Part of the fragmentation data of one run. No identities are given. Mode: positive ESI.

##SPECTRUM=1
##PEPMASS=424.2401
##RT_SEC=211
(118.090 100)
(100.080 65)
(231.169 18)
(159.094 17)
(110.075 16)
(128.072 13)
(120.084 13)
(119.089 9)
(123.061 9)
(82.071 8)
(86.102 8)
(196.069 7)
(166.090 7)
(194.119 6)
(254.035 6)
(132.083 5)
(213.156 5)
(157.099 5)
(166.053 5)
(84.052 5)
(181.064 4)
(101.083 4)

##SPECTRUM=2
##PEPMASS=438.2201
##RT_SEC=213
(206.117 100)
(132.069 52)
(147.046 52)
(107.053 19)
(294.213 17)
(245.144 16)
(120.087 15)
(86.101 14)
(277.189 12)
(323.090 11)
(159.079 10)
(119.051 9)
(218.117 8)
(220.134 8)
(209.131 8)
(86.065 8)
(201.130 7)
(205.107 7)
(276.210 7)
(215.137 6)
(255.106 6)
(205.133 6)
(251.141 6)
(142.052 5)
(335.043 5)
(133.033 5)
(100.080 5)
(117.064 5)
(207.121 5)
(136.077 5)
(110.075 5)
(425.239 5)
(114.060 5)
(227.070 5)
(133.069 5)
(227.137 5)

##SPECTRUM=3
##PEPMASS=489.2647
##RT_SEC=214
(199.144 100)
(227.139 40)
(120.084 40)
(307.162 33)
(236.125 31)
(290.140 28)
(110.071 17)
(171.150 17)
(98.100 15)
(145.063 15)
(136.077 14)
(253.149 14)
(183.114 13)
(86.099 13)
(116.075 13)
(231.148 12)
(263.132 12)
(219.066 12)
(471.202 12)
(165.053 12)
(91.059 12)
(126.094 11)
(179.111 11)
(126.059 11)
(183.148 10)
(472.198 10)
(131.090 10)
(486.280 10)
(279.141 9)
(182.080 9)
(211.144 9)
(332.168 9)
(180.074 9)
(265.099 8)
(230.075 8)
(200.146 8)

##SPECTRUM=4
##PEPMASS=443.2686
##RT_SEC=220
(206.118 100)
(207.122 23)
(205.137 20)
(107.053 16)
(277.190 14)
(148.050 12)
(147.047 9)
(220.135 9)
(276.203 8)
(187.143 7)
(116.076 6)
(223.146 6)
(204.103 5)
(310.114 5)
(294.227 5)
(425.236 5)
(158.072 5)
(120.057 4)
(126.059 4)
(149.062 4)

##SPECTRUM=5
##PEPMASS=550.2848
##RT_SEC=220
(206.118 100)
(425.247 37)
(220.133 27)
(247.127 26)
(426.242 26)
(277.192 25)
(550.286 24)
(207.119 19)
(239.132 15)
(213.160 15)
(183.114 13)
(304.178 12)
(548.267 12)
(116.074 12)
(339.175 12)
(360.217 11)
(147.115 11)
(138.068 10)
(177.056 10)
(100.077 10)
(171.113 10)
(187.107 10)
(273.121 10)
(285.116 10)
(306.185 10)
(309.106 10)
(493.209 9)
(195.078 9)
(296.114 9)
(131.074 9)
(294.143 9)
(221.133 9)
(367.152 9)
(328.137 9)
(140.090 8)
(231.083 8)

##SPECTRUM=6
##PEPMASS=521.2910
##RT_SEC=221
(206.118 100)
(118.090 71)
(231.171 51)
(259.165 24)
(425.242 22)
(263.137 22)
(220.134 19)
(207.123 18)
(116.075 16)
(277.189 15)
(211.145 13)
(100.081 11)
(120.082 10)
(232.170 10)
(426.245 9)
(260.164 8)
(107.053 8)
(119.092 7)
(241.153 6)
(112.116 5)
(215.144 5)
(278.195 5)
(149.060 4)

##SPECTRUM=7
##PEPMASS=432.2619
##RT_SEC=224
(216.125 100)
(136.078 53)
(378.171 36)
(147.117 26)
(249.163 25)
(215.106 24)
(279.093 23)
(130.089 22)
(328.190 21)
(86.101 20)
(120.085 17)
(430.249 14)
(260.199 14)
(215.139 13)
(167.076 13)
(217.127 12)
(285.122 11)
(116.076 11)
(107.053 11)
(201.057 10)
(263.152 10)
(256.103 9)
(392.180 9)
(102.100 9)
(250.157 9)
(213.161 9)
(132.105 9)
(123.121 9)
(325.137 9)
(213.122 8)
(159.088 8)
(175.092 8)
(261.202 8)
(110.073 8)
(350.183 8)
(358.170 8)

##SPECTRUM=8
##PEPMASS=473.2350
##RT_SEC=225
(297.111 100)
(255.100 86)
(473.234 42)
(315.119 40)
(114.106 29)
(187.148 21)
(298.118 20)
(120.084 19)
(116.073 18)
(223.077 18)
(414.189 17)
(256.105 15)
(131.134 13)
(229.154 13)
(191.074 13)
(222.111 11)
(177.055 11)
(325.107 10)
(110.071 10)
(123.049 10)
(107.054 9)
(331.202 9)
(236.120 9)
(219.063 9)
(143.119 8)
(333.139 8)
(279.101 8)
(98.067 8)
(157.099 8)
(237.084 8)
(86.102 7)
(215.115 7)
(269.113 7)
(185.100 7)
(297.060 7)
(307.164 7)

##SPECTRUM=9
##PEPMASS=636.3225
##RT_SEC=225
(263.139 100)
(323.158 54)
(470.227 39)
(585.292 33)
(555.279 31)
(621.310 27)
(440.214 26)
(359.180 25)
(341.169 24)
(295.164 22)
(279.134 20)
(293.149 19)
(506.249 18)
(331.185 17)
(313.174 16)
(488.238 15)
(426.199 13)
(377.191 13)
(349.194 10)
(116.074 10)
(346.197 10)
(264.142 9)
(297.143 8)
(215.136 7)
(541.265 7)
(471.229 7)
(324.163 6)
(362.208 6)
(360.178 6)
(586.294 5)
(622.307 5)
(265.155 5)
(236.113 5)
(477.273 4)
(603.305 4)
(218.105 4)

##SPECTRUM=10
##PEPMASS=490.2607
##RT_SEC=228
(166.052 100)
(138.057 46)
(120.084 30)
(280.127 27)
(217.134 24)
(122.063 22)
(245.124 22)
(488.236 20)
(148.041 15)
(170.119 15)
(126.060 11)
(263.101 11)
(108.047 10)
(211.148 10)
(295.165 10)
(251.136 10)
(377.176 9)
(102.062 9)
(177.055 9)
(277.151 8)
(183.146 8)
(159.090 8)
(296.172 7)
(261.123 6)
(206.120 6)
(218.138 6)
(255.115 6)
(188.070 6)
(175.123 6)
(199.148 5)
(167.054 5)
(269.168 5)
(210.080 5)
(152.112 5)
(201.162 5)
(341.172 5)

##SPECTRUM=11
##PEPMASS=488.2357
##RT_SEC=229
(166.052 100)
(138.058 43)
(122.064 23)
(217.134 20)
(120.085 15)
(295.163 9)
(126.058 8)
(148.042 8)
(211.142 8)
(280.125 7)
(263.100 6)
(183.152 6)
(167.054 6)
(108.048 6)
(488.239 6)
(86.100 5)
(341.174 4)
(116.074 4)
(377.186 4)
(102.061 4)

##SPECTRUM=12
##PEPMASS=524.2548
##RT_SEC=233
(218.104 100)
(120.082 13)
(331.186 11)
(200.100 11)
(228.084 8)
(215.141 8)
(245.106 8)
(219.104 7)
(162.064 7)
(244.088 6)
(313.171 6)
(233.148 6)
(110.076 6)
(229.150 5)
(196.063 5)
(263.086 5)
(100.083 5)
(220.114 5)
(297.140 5)
(195.111 4)
(221.067 4)
(246.097 4)
(142.113 4)
(99.045 4)
(231.138 4)

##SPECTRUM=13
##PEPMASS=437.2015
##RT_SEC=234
(437.201 100)
(180.104 24)
(175.111 12)
(166.083 10)
(308.221 10)
(98.065 9)
(84.086 9)
(146.064 9)
(203.073 9)
(119.080 8)
(147.052 8)
(251.154 8)
(252.098 8)
(291.071 8)
(226.095 8)
(265.085 8)
(135.014 7)
(170.058 7)
(165.075 7)
(175.075 7)
(261.061 7)
(173.099 7)
(129.072 7)
(145.108 7)
(189.046 7)
(271.084 7)
(107.050 7)
(308.128 7)
(130.089 7)
(121.073 7)
(179.088 7)
(352.138 7)
(185.053 6)
(244.107 6)
(265.046 6)
(145.026 6)

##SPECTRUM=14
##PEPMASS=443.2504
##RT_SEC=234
(206.118 100)
(207.120 17)
(107.053 16)
(278.175 13)
(130.125 12)
(295.201 10)
(149.060 7)
(277.194 6)
(205.131 5)
(250.151 5)

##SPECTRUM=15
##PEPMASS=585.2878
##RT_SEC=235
(166.051 100)
(138.057 21)
(295.166 20)
(585.291 16)
(122.064 10)
(167.054 8)
(251.136 8)
(116.074 7)
(120.085 7)
(296.168 5)
(541.263 5)
(126.059 4)
(263.141 4)
(108.048 4)

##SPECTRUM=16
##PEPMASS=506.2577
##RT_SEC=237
(506.259 100)
(256.042 14)
(120.084 12)
(169.138 10)
(228.045 9)
(147.079 8)
(325.095 8)
(116.073 8)
(213.156 8)
(337.120 7)
(253.087 7)
(191.093 7)
(185.062 7)
(208.062 7)
(232.092 6)
(296.158 6)
(203.070 6)
(273.094 6)
(159.095 6)
(291.136 6)
(504.284 6)
(136.074 6)
(275.106 5)
(200.090 5)
(217.136 5)
(102.056 5)
(110.029 5)
(323.023 5)
(187.025 5)
(489.286 5)
(247.059 5)
(184.078 5)
(311.118 5)
(187.146 5)
(306.177 5)
(430.167 5)

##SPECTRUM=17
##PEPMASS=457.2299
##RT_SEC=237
(206.117 100)
(107.053 37)
(309.184 19)
(120.084 19)
(144.104 17)
(126.094 16)
(207.116 16)
(143.117 15)
(291.169 15)
(136.038 13)
(134.063 12)
(127.094 8)
(221.157 8)
(199.090 8)
(85.087 7)
(184.075 7)
(181.068 7)
(285.133 7)
(110.077 7)
(310.177 6)
(149.059 6)
(212.063 6)
(215.086 6)
(151.042 6)
(231.074 6)
(371.073 6)
(293.165 5)
(292.157 5)
(263.172 5)
(177.057 5)
(188.065 5)
(236.145 5)
(295.204 5)
(259.090 5)
(137.061 5)
(169.129 5)

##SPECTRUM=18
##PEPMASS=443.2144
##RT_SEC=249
(177.056 100)
(145.033 52)
(181.100 41)
(250.146 19)
(146.036 13)
(206.122 9)
(248.174 9)
(267.173 8)
(137.061 8)
(182.103 8)
(149.061 7)
(212.115 7)
(163.087 6)
(441.248 5)
(251.144 5)
(267.133 5)
(180.107 5)
(117.037 5)
(285.140 5)
(120.091 5)
(321.141 5)
(163.037 4)
(274.201 4)
(192.106 4)

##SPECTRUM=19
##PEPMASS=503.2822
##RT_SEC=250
(213.161 100)
(120.085 36)
(169.135 31)
(116.076 29)
(263.138 15)
(112.116 14)
(241.154 11)
(214.163 8)
(197.130 8)
(180.101 8)
(170.137 7)
(86.102 6)
(84.086 5)
(175.120 5)
(127.089 4)

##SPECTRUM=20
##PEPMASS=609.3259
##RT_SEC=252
(206.119 100)
(440.254 59)
(277.193 48)
(458.265 31)
(207.120 24)
(441.248 23)
(466.219 20)
(278.196 18)
(607.325 17)
(359.158 16)
(442.236 14)
(467.227 14)
(236.124 13)
(459.278 13)
(120.086 13)
(211.148 12)
(237.086 10)
(213.126 10)
(353.161 10)
(107.056 10)
(86.102 10)
(350.163 10)
(167.072 9)
(609.318 9)
(299.140 9)
(358.153 9)
(325.106 9)
(505.238 9)
(591.311 9)
(606.362 9)
(166.089 8)
(294.185 8)
(468.272 8)
(279.186 8)
(300.133 8)
(121.104 7)

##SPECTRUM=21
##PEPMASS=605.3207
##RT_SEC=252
(206.119 100)
(277.190 95)
(440.255 48)
(458.260 40)
(441.256 15)
(459.264 13)
(295.169 12)
(207.125 12)
(263.140 12)
(236.090 10)
(116.075 10)
(442.267 9)
(120.083 9)
(293.183 9)
(278.190 7)
(136.074 7)
(229.161 7)
(349.174 6)
(185.167 6)
(197.133 6)
(200.097 5)
(358.155 5)
(341.175 5)
(194.108 5)
(215.136 5)
(377.174 5)
(251.105 4)
(592.172 4)
(167.074 4)
(328.183 4)
(466.234 4)

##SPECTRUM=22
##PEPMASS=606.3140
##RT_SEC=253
(206.118 100)
(277.191 84)
(440.251 76)
(458.264 45)
(441.256 25)
(278.193 21)
(207.122 15)
(459.267 14)
(606.313 13)
(236.128 9)
(442.260 7)
(107.054 6)
(293.186 5)

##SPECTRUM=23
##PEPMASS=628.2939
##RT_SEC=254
(628.301 100)
(626.291 2)
(177.057 2)
(130.067 2)
(206.125 2)
(107.052 1)
(554.240 1)
(626.376 1)
(341.184 1)
(181.086 1)
(428.245 1)
(625.313 1)
(233.119 1)
(279.141 1)
(227.058 1)
(147.083 1)
(215.116 1)
(149.053 1)
(401.202 1)
(502.199 1)
(435.294 1)
(135.062 1)
(251.149 1)
(508.264 1)
(263.142 1)
(229.169 1)
(353.197 1)
(149.138 1)
(229.011 1)
(287.026 1)
(290.138 1)
(232.077 1)
(262.104 1)
(287.087 1)
(387.065 1)
(482.249 1)

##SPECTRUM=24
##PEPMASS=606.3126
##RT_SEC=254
(206.117 100)
(277.190 72)
(440.255 51)
(458.263 47)
(441.243 22)
(459.266 19)
(278.194 15)
(606.320 14)
(293.184 14)
(207.120 12)
(442.265 11)
(222.112 10)
(236.128 7)
(205.142 4)
(425.249 4)
(299.141 4)
(424.255 4)

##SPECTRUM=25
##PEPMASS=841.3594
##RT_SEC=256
(279.133 100)
(253.155 61)
(311.089 33)
(589.217 24)
(280.134 22)
(337.070 22)
(115.092 18)
(841.366 17)
(120.083 12)
(323.089 9)
(254.157 9)
(563.236 8)
(554.235 8)
(312.107 7)
(159.077 7)
(590.226 7)
(293.081 6)
(648.287 6)
(405.153 6)
(208.068 6)
(344.180 6)
(603.220 6)
(673.238 6)
(666.323 6)
(217.089 5)
(411.253 5)
(654.822 5)
(819.799 5)
(187.163 5)
(264.136 5)
(426.172 5)
(497.222 5)
(368.247 5)
(427.188 5)
(201.122 5)
(340.276 5)

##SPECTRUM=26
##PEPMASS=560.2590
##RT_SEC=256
(560.260 100)
(271.164 38)
(192.103 34)
(263.141 28)
(136.081 22)
(158.084 21)
(159.116 16)
(110.076 13)
(299.158 13)
(180.103 13)
(117.076 13)
(558.238 13)
(116.075 12)
(403.248 12)
(86.103 12)
(293.184 11)
(193.111 10)
(213.121 10)
(169.095 10)
(177.056 10)
(120.084 10)
(145.035 9)
(557.295 9)
(159.093 9)
(215.138 9)
(305.207 9)
(270.160 9)
(411.151 8)
(231.028 8)
(316.128 8)
(313.066 8)
(191.031 8)
(337.224 8)
(178.061 8)
(227.175 8)
(383.110 7)

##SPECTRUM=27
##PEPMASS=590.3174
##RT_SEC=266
(344.171 100)
(343.164 55)
(468.248 28)
(469.255 16)
(345.176 11)
(206.118 5)
(470.264 4)

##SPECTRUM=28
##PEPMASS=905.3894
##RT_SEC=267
(905.394 100)
(903.385 2)
(594.341 1)
(593.329 1)
(552.412 1)
(374.245 1)
(511.278 1)
(271.111 1)
(261.156 1)
(167.071 1)
(386.131 1)
(442.209 1)
(839.671 1)
(187.106 1)
(325.110 1)

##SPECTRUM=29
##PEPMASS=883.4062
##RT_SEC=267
(617.247 100)
(618.252 46)
(323.089 39)
(439.183 29)
(589.243 15)
(883.407 12)
(493.193 10)
(267.172 9)
(619.255 8)
(315.130 8)
(324.096 6)
(615.228 6)
(440.196 6)
(590.251 5)
(422.155 5)

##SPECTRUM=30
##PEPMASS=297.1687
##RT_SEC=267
(285.157 100)
(110.065 59)
(271.145 53)
(211.125 52)
(136.080 46)
(286.169 44)
(180.105 33)
(270.142 32)
(124.078 30)
(225.135 28)
(125.087 26)
(107.047 23)
(164.071 23)
(213.135 22)
(265.135 21)
(283.150 16)
(295.184 15)
(96.086 14)
(212.127 14)
(249.070 13)
(149.081 13)
(189.085 13)
(233.090 13)
(287.105 13)
(149.133 13)
(148.083 12)
(81.081 12)
(219.993 12)
(269.134 12)
(204.068 12)
(130.094 11)
(206.121 11)
(120.083 11)
(126.087 11)
(164.029 11)
(180.073 11)

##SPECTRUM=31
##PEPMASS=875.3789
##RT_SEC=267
(875.383 100)
(265.152 7)
(177.059 7)
(873.383 6)
(201.138 6)
(238.018 6)
(169.133 5)
(547.242 5)
(504.212 5)
(175.131 5)
(237.198 5)
(301.129 5)
(149.131 4)
(151.042 4)
(459.230 4)
(143.052 4)
(259.056 4)
(432.215 4)
(227.163 4)
(293.174 4)
(299.072 4)
(331.053 4)
(520.237 4)
(860.468 4)
(204.062 4)
(261.164 4)
(178.058 4)
(491.340 4)
(495.163 4)
(776.772 4)
(212.102 4)
(240.127 4)
(190.049 4)
(225.078 4)
(331.132 4)
(449.153 4)

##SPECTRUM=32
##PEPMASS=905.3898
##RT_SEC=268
(905.394 100)
(903.371 8)
(593.335 3)
(86.103 2)
(207.062 2)
(226.124 2)
(511.281 2)
(374.247 2)
(270.102 1)
(483.217 1)
(591.255 1)
(533.282 1)
(557.291 1)
(482.219 1)
(262.153 1)
(298.108 1)
(441.188 1)
(550.152 1)
(629.265 1)
(515.278 1)
(177.055 1)
(351.099 1)
(243.142 1)
(221.102 1)
(244.137 1)
(617.241 1)
(706.698 1)
(151.081 1)
(293.154 1)
(149.071 1)
(116.075 1)
(531.242 1)
(237.153 1)
(347.126 1)
(293.132 1)
(310.171 1)

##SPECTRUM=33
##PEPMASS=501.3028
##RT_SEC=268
(245.163 100)
(217.170 59)
(273.160 53)
(134.100 25)
(246.167 25)
(116.073 18)
(132.083 15)
(228.048 13)
(98.099 12)
(157.102 9)
(499.304 8)
(135.119 8)
(86.105 7)
(215.140 7)
(181.135 6)
(218.169 6)
(191.108 6)
(283.127 6)
(173.131 6)
(267.080 6)
(135.098 6)
(229.163 6)
(420.183 5)
(247.164 5)
(177.060 5)
(225.165 5)
(501.309 5)
(205.081 5)
(323.093 5)
(259.110 5)
(180.103 5)
(283.153 5)
(129.104 5)
(137.068 5)
(280.297 4)
(357.058 4)

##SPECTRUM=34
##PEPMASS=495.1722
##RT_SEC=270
(130.068 100)
(320.082 29)
(184.068 15)
(338.092 11)
(131.073 11)
(149.100 8)
(285.102 8)
(493.310 8)
(302.084 8)
(253.085 7)
(190.125 7)
(136.080 7)
(437.138 7)
(215.145 7)
(189.137 7)
(326.182 7)
(152.069 6)
(259.126 6)
(492.353 6)
(383.199 5)
(98.065 5)
(181.104 5)
(208.113 5)
(387.269 5)
(311.109 5)
(402.853 5)
(79.059 5)
(333.183 5)
(335.202 5)
(232.112 5)
(246.053 5)
(372.126 5)
(183.096 5)
(120.087 5)
(216.142 5)
(348.082 5)

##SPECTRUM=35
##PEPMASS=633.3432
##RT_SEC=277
(264.122 100)
(265.128 26)
(377.211 21)
(405.200 16)
(631.381 10)
(159.114 10)
(329.154 10)
(244.140 9)
(95.091 9)
(335.155 9)
(174.057 9)
(325.157 8)
(387.207 8)
(631.267 8)
(548.366 8)
(613.326 8)
(462.252 8)
(554.250 7)
(534.718 7)
(115.045 7)
(228.185 7)
(302.070 7)
(355.179 7)
(538.249 7)
(128.107 7)
(571.294 7)
(516.199 7)
(278.160 7)
(246.110 7)
(508.193 7)
(177.118 6)
(178.054 6)
(227.071 6)
(300.112 6)
(467.197 6)
(600.219 6)

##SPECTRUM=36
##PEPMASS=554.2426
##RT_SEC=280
(554.246 100)
(536.232 14)
(148.006 12)
(537.232 9)
(484.243 6)
(518.218 6)
(116.076 5)
(177.054 5)
(120.088 4)
(413.267 4)
(395.260 3)
(373.197 3)
(137.061 3)
(538.238 3)
(311.167 3)
(303.167 3)
(500.245 3)
(149.064 3)
(443.221 3)
(502.336 3)
(95.087 3)
(463.245 3)
(519.241 3)
(370.193 2)
(245.139 2)
(177.109 2)
(552.395 2)
(277.168 2)
(146.998 2)
(237.139 2)
(224.082 2)
(253.027 2)
(211.104 2)
(249.114 2)
(267.173 2)
(354.122 2)

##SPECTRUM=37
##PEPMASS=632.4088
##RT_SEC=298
(355.260 100)
(431.274 75)
(373.273 41)
(356.265 19)
(374.277 17)
(337.251 11)
(465.241 9)
(432.275 9)
(161.133 6)
(313.154 5)
(447.236 5)
(338.257 5)
(435.252 5)
(194.125 5)
(343.262 4)

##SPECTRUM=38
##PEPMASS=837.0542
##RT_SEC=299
(431.274 100)
(373.271 19)
(432.277 15)
(355.261 9)
(632.410 9)
(426.319 8)
(391.281 7)
(632.911 7)
(374.275 6)

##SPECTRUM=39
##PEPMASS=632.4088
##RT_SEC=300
(355.260 100)
(431.280 46)
(373.274 45)
(356.262 38)
(432.279 17)
(311.216 14)
(374.281 12)
(159.116 11)
(344.265 10)
(629.297 10)
(466.256 10)
(137.065 9)
(180.105 9)
(173.134 9)
(313.204 9)
(343.260 9)
(348.209 8)
(116.081 8)
(463.236 8)
(371.254 8)
(465.247 8)
(536.249 8)
(323.087 7)
(494.847 6)
(135.122 6)
(380.242 6)
(438.175 6)
(595.284 6)
(215.081 6)
(430.225 6)
(289.180 6)
(629.364 6)
(233.073 6)
(280.227 6)
(302.171 6)
(207.134 6)

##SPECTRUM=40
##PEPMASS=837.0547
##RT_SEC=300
(431.274 100)
(432.277 19)
(373.272 15)
(426.316 10)
(355.263 7)
(391.281 6)
(512.267 5)
(429.260 4)

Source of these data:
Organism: Mus musculus
Instrument: maXis 4G
Preparation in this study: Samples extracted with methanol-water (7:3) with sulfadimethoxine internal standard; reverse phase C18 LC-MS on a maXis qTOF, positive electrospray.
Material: feces
Treatment: taurocholic acid gavage
Extract: methanol-water (7:3)
Time: time point 2
Study: Bile acids gavage experiment
Tags: bile acids, mice
